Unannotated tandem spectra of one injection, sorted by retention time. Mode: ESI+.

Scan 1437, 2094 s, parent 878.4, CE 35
(765.6, 51)
(779.5, 13)
(813.6, 20)
(833.4, 18)
(842.5, 12)
(843.6, 16)
(850.7, 50)
(859.5, 21)
(860.5, 94)
(861.5, 100)

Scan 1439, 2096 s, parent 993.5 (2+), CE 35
(712.2, 37)
(741.6, 100)
(742.6, 18)
(787.7, 46)
(854.7, 45)
(975.9, 12)
(1015.4, 12)
(1114.4, 23)
(1132.5, 11)
(1227.4, 15)

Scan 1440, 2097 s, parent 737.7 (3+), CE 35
(403.3, 61)
(663.5, 58)
(710.9, 65)
(726.7, 66)
(791.6, 51)
(896.8, 57)
(905.7, 61)
(962.4, 45)
(997.9, 49)
(1033.4, 100)

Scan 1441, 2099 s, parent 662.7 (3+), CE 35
(589.6, 18)
(640.3, 24)
(644.3, 59)
(645.0, 43)
(645.7, 25)
(652.9, 22)
(653.8, 23)
(712.0, 36)
(787.0, 32)
(787.7, 100)

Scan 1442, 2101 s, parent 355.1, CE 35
(267.0, 100)
(269.2, 2)
(284.9, 18)
(336.4, 4)
(337.2, 6)
(339.2, 5)

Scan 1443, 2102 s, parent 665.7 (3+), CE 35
(395.1, 10)
(528.5, 12)
(637.5, 7)
(647.3, 21)
(648.4, 19)
(712.0, 65)
(783.7, 8)
(792.0, 100)
(792.7, 9)
(877.2, 21)

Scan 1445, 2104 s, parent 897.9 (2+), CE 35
(447.3, 14)
(633.5, 8)
(690.5, 26)
(777.5, 68)
(778.5, 19)
(831.3, 100)
(880.4, 19)
(1000.5, 26)
(1018.5, 11)
(1330.6, 9)

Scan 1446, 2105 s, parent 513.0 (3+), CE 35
(178.0, 3)
(195.1, 12)
(290.2, 2)
(308.2, 6)
(494.3, 9)
(495.1, 6)
(501.6, 55)
(559.1, 9)
(615.7, 57)
(672.3, 100)

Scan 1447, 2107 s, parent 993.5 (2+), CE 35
(712.1, 29)
(741.6, 100)
(787.6, 32)
(854.7, 42)
(944.2, 12)
(974.7, 18)
(975.7, 23)
(1015.3, 12)
(1114.6, 21)
(1227.5, 15)

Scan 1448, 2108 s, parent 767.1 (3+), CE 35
(596.8, 19)
(605.6, 19)
(653.0, 16)
(749.8, 22)
(755.6, 47)
(977.6, 44)
(1020.6, 13)
(1068.6, 99)
(1077.0, 100)
(1077.7, 91)

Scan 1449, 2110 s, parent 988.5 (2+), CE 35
(709.4, 4)
(810.5, 4)
(880.3, 3)
(888.8, 100)
(923.6, 8)
(924.7, 3)

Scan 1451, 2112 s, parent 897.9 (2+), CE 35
(447.3, 15)
(633.5, 9)
(690.4, 27)
(777.5, 75)
(831.1, 100)
(880.2, 20)
(1000.4, 31)
(1018.5, 13)
(1246.1, 10)
(1330.6, 11)

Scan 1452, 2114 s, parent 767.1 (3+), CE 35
(605.6, 14)
(653.2, 17)
(746.8, 8)
(748.8, 19)
(749.6, 19)
(755.6, 28)
(977.6, 20)
(1060.2, 9)
(1068.4, 46)
(1077.3, 100)

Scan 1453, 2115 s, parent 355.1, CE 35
(267.0, 100)
(284.5, 4)
(285.1, 13)
(336.4, 2)
(337.1, 6)
(339.1, 4)

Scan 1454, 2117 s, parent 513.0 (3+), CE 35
(195.1, 9)
(308.2, 6)
(384.3, 4)
(493.7, 4)
(494.5, 21)
(495.3, 10)
(501.6, 55)
(559.1, 10)
(615.7, 60)
(672.2, 100)

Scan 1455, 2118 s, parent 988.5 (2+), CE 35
(709.4, 4)
(810.6, 5)
(879.9, 5)
(888.8, 100)
(923.6, 7)
(1022.7, 2)
(1035.5, 2)

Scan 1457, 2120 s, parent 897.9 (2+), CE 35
(447.4, 14)
(690.5, 30)
(777.5, 70)
(831.1, 100)
(880.3, 18)
(1000.5, 32)
(1003.7, 9)
(1018.4, 11)
(1087.6, 8)
(1330.6, 11)

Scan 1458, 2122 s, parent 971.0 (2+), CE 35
(840.0, 51)
(848.6, 56)
(878.6, 72)
(896.0, 35)
(896.6, 34)
(905.0, 100)
(950.5, 33)
(953.8, 42)
(1063.6, 42)
(1120.7, 82)

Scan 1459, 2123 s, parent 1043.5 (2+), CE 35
(875.5, 35)
(893.5, 85)
(1007.4, 12)
(1025.5, 54)
(1026.2, 35)
(1026.9, 10)
(1175.6, 29)
(1176.6, 21)
(1193.6, 100)
(1680.8, 10)

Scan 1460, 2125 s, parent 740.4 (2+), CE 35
(387.3, 41)
(685.6, 47)
(703.2, 37)
(718.2, 37)
(721.7, 46)
(722.4, 70)
(723.3, 30)
(813.7, 47)
(960.9, 31)
(1017.7, 100)

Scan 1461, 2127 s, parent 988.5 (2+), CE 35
(709.5, 6)
(810.5, 5)
(879.6, 3)
(888.6, 100)
(923.5, 8)
(969.7, 4)
(970.6, 6)
(1053.7, 3)
(1250.8, 3)
(1379.7, 3)

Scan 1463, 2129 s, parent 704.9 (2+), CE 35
(505.3, 21)
(610.3, 25)
(668.4, 83)
(686.3, 26)
(687.0, 50)
(723.4, 22)
(781.5, 100)
(944.7, 91)
(1045.7, 64)
(1158.6, 31)

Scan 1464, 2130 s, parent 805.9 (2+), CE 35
(357.2, 21)
(470.5, 9)
(599.9, 21)
(787.7, 32)
(788.5, 41)
(789.5, 13)
(1038.6, 100)
(1141.7, 9)
(1198.7, 37)
(1254.6, 30)

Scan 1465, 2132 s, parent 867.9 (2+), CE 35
(377.2, 47)
(547.4, 72)
(660.5, 33)
(737.1, 95)
(773.6, 30)
(1056.7, 100)
(1057.8, 39)
(1170.7, 30)
(1341.8, 41)
(1358.6, 36)

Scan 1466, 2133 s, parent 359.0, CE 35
(269.0, 11)
(270.1, 15)
(271.0, 7)
(323.1, 5)
(326.9, 10)
(331.2, 5)
(340.3, 14)
(341.1, 100)
(342.1, 8)
(358.9, 7)

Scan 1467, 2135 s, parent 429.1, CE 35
(318.9, 5)
(341.1, 100)
(358.0, 5)
(358.9, 7)
(410.3, 4)
(411.1, 10)
(412.1, 2)

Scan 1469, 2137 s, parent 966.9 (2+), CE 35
(369.3, 80)
(698.4, 26)
(861.5, 48)
(1024.6, 42)
(1055.4, 18)
(1153.7, 44)
(1316.7, 76)
(1449.6, 21)
(1463.7, 19)
(1564.7, 100)

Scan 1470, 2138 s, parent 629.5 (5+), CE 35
(574.0, 11)
(607.4, 100)
(675.2, 13)
(708.7, 6)
(718.4, 5)
(734.7, 26)
(758.4, 7)
(759.0, 58)
(765.0, 24)
(778.3, 7)

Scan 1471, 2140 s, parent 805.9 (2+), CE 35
(357.3, 41)
(470.4, 23)
(600.0, 33)
(1024.4, 12)
(1038.7, 100)
(1123.4, 26)
(1141.5, 14)
(1198.6, 100)
(1236.6, 26)
(1254.6, 42)

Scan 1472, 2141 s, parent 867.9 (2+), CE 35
(377.4, 29)
(547.5, 40)
(737.1, 91)
(845.9, 28)
(849.3, 92)
(850.0, 79)
(850.6, 100)
(1056.7, 51)
(1057.7, 31)
(1358.6, 29)

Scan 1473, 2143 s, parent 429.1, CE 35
(209.0, 2)
(301.2, 2)
(319.1, 7)
(341.0, 100)
(358.0, 5)
(358.7, 9)
(393.2, 2)
(400.3, 2)
(410.5, 9)
(411.3, 11)

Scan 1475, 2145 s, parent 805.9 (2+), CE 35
(357.3, 40)
(470.4, 21)
(599.9, 33)
(1024.3, 12)
(1038.7, 100)
(1123.4, 27)
(1141.6, 14)
(1198.6, 89)
(1236.5, 26)
(1254.6, 45)

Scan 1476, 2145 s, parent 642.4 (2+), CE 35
(502.4, 96)
(533.4, 60)
(542.4, 72)
(584.3, 42)
(601.6, 100)
(683.6, 39)
(700.6, 80)
(771.6, 98)
(782.4, 62)
(842.7, 83)

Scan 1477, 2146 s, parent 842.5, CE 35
(357.1, 12)
(387.3, 100)
(438.2, 14)
(456.3, 27)
(502.4, 9)
(555.3, 18)
(569.3, 9)
(823.5, 9)
(824.5, 39)
(825.6, 39)

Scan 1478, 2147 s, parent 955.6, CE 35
(387.3, 100)
(555.4, 12)
(569.3, 32)
(668.5, 15)
(682.4, 13)
(771.5, 19)
(888.5, 17)
(920.6, 13)
(937.7, 46)
(938.7, 30)

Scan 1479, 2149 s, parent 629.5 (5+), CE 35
(367.3, 6)
(573.9, 14)
(603.8, 6)
(607.3, 100)
(675.2, 17)
(708.6, 6)
(734.6, 27)
(754.4, 6)
(758.9, 66)
(765.0, 31)

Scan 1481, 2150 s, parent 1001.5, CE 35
(736.5, 19)
(753.5, 42)
(754.4, 21)
(771.6, 18)
(795.4, 19)
(849.5, 40)
(866.5, 100)
(867.5, 32)
(884.5, 47)
(983.7, 16)

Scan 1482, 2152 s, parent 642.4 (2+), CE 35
(357.4, 22)
(358.4, 28)
(502.5, 27)
(510.4, 27)
(623.5, 45)
(624.5, 100)
(625.3, 37)
(632.6, 49)
(771.6, 26)
(842.5, 30)

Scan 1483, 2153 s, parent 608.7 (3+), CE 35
(237.1, 10)
(265.2, 11)
(378.2, 10)
(523.8, 15)
(524.6, 6)
(624.0, 9)
(667.4, 53)
(668.0, 25)
(724.2, 58)
(780.7, 100)

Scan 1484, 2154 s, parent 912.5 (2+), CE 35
(647.3, 10)
(699.5, 11)
(724.2, 8)
(780.8, 8)
(1046.7, 100)
(1047.7, 40)
(1159.8, 9)
(1246.7, 8)
(1333.8, 20)
(1334.8, 10)

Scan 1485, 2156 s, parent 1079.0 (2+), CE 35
(964.0, 8)
(964.7, 56)
(1034.6, 7)
(1041.6, 9)
(1060.5, 11)
(1061.4, 20)
(1175.7, 15)
(1176.6, 9)
(1193.6, 100)
(1680.9, 13)

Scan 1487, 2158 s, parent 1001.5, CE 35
(736.4, 21)
(753.4, 43)
(754.4, 21)
(771.5, 19)
(795.4, 16)
(849.5, 37)
(866.5, 100)
(867.5, 27)
(884.5, 44)
(983.6, 31)

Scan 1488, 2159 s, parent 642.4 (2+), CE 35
(502.4, 85)
(542.5, 69)
(601.5, 100)
(619.1, 47)
(624.2, 89)
(632.5, 85)
(700.6, 88)
(771.6, 80)
(782.6, 55)
(842.8, 69)

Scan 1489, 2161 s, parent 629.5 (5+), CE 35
(573.9, 13)
(603.7, 7)
(607.4, 100)
(611.2, 5)
(675.0, 11)
(708.7, 9)
(734.6, 27)
(758.9, 69)
(764.5, 9)
(765.1, 18)

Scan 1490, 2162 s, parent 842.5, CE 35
(357.1, 14)
(387.2, 100)
(438.2, 15)
(456.3, 32)
(485.3, 10)
(555.4, 21)
(569.4, 10)
(823.8, 22)
(824.7, 49)
(825.6, 43)

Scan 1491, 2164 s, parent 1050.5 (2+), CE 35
(889.6, 10)
(907.5, 100)
(922.6, 9)
(989.1, 11)
(1006.6, 10)
(1032.7, 24)
(1175.6, 27)
(1176.7, 15)
(1193.6, 96)
(1680.9, 8)

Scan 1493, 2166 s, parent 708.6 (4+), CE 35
(535.5, 30)
(584.9, 36)
(641.6, 40)
(676.9, 37)
(691.0, 31)
(740.8, 78)
(776.2, 100)
(832.8, 82)
(882.3, 72)
(896.0, 86)

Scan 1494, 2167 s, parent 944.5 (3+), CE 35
(585.1, 7)
(669.4, 11)
(917.7, 13)
(923.1, 43)
(923.8, 100)
(1082.1, 9)
(1168.8, 10)
(1281.9, 7)
(1352.9, 8)
(1451.9, 8)

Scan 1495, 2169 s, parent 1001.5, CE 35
(736.4, 22)
(753.5, 41)
(754.5, 24)
(771.4, 23)
(848.6, 18)
(849.6, 33)
(866.5, 100)
(867.5, 28)
(884.7, 35)
(983.5, 31)

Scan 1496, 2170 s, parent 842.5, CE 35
(357.2, 13)
(387.3, 100)
(438.3, 16)
(456.2, 30)
(485.3, 11)
(555.3, 22)
(569.4, 11)
(584.4, 12)
(824.5, 52)
(825.6, 50)

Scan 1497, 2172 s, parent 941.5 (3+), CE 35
(643.4, 18)
(900.6, 11)
(1026.4, 19)
(1091.0, 68)
(1240.0, 25)
(1289.2, 11)
(1329.9, 20)
(1330.6, 13)
(1338.7, 73)
(1339.5, 100)

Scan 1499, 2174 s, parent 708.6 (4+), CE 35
(535.4, 41)
(585.1, 50)
(641.6, 44)
(677.2, 34)
(691.2, 41)
(740.6, 66)
(776.1, 100)
(832.7, 96)
(882.0, 47)
(896.0, 60)

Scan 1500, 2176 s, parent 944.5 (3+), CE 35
(669.5, 6)
(781.5, 5)
(917.7, 9)
(923.6, 100)
(926.6, 5)
(1069.6, 5)
(1082.5, 5)
(1168.8, 6)
(1353.0, 5)
(1451.9, 5)

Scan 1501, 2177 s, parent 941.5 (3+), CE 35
(643.3, 12)
(874.6, 18)
(923.4, 12)
(1026.3, 15)
(1091.1, 48)
(1239.6, 18)
(1289.6, 19)
(1330.0, 20)
(1338.5, 17)
(1339.1, 100)

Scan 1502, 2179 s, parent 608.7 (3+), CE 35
(523.7, 16)
(550.6, 14)
(574.3, 14)
(590.3, 39)
(591.3, 13)
(667.5, 61)
(676.2, 13)
(724.1, 40)
(759.7, 13)
(780.5, 100)

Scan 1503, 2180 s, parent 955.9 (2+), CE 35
(387.4, 6)
(749.5, 3)
(881.3, 12)
(889.2, 5)
(890.2, 100)
(937.6, 3)
(938.5, 6)
(1030.5, 3)
(1778.9, 16)
(1780.0, 8)

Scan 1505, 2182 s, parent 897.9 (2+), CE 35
(447.4, 17)
(669.5, 15)
(690.5, 29)
(777.5, 77)
(798.5, 47)
(831.1, 100)
(869.5, 20)
(880.3, 30)
(1000.5, 35)
(1018.5, 14)

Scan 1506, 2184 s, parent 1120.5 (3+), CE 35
(658.5, 18)
(1027.2, 41)
(1099.5, 55)
(1100.1, 23)
(1144.8, 100)
(1145.9, 19)
(1307.8, 43)
(1351.8, 31)
(1542.7, 24)
(1543.4, 18)

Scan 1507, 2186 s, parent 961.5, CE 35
(617.6, 32)
(685.3, 47)
(702.4, 54)
(798.6, 23)
(846.6, 47)
(860.7, 48)
(893.8, 100)
(894.5, 44)
(930.5, 25)
(944.5, 32)

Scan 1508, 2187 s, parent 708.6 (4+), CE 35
(585.0, 49)
(641.6, 54)
(677.1, 48)
(740.7, 90)
(776.0, 67)
(776.6, 47)
(832.8, 100)
(882.1, 47)
(882.8, 44)
(896.2, 71)

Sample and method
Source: Homo sapiens
Mass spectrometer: Thermo LTQ XL
Preparation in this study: Sweat pooled, frozen, lyophilized; SDS-PAGE in 2 gels (175 ug peptides or 2 ug protein), slices excised, in-gel digested, reversed-phase nanoLC-MS/MS (Easy-Spray PepMap) on LTQ XL.
Run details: fraction: gel slice M; method: gel loaded with 2ug_Protein; treatment: exercise on treadmill; material: sweat; chromatography: Reversed phase; Easy-Spray PepMap 50µm x 150µm, 100Å, 2µm
Title: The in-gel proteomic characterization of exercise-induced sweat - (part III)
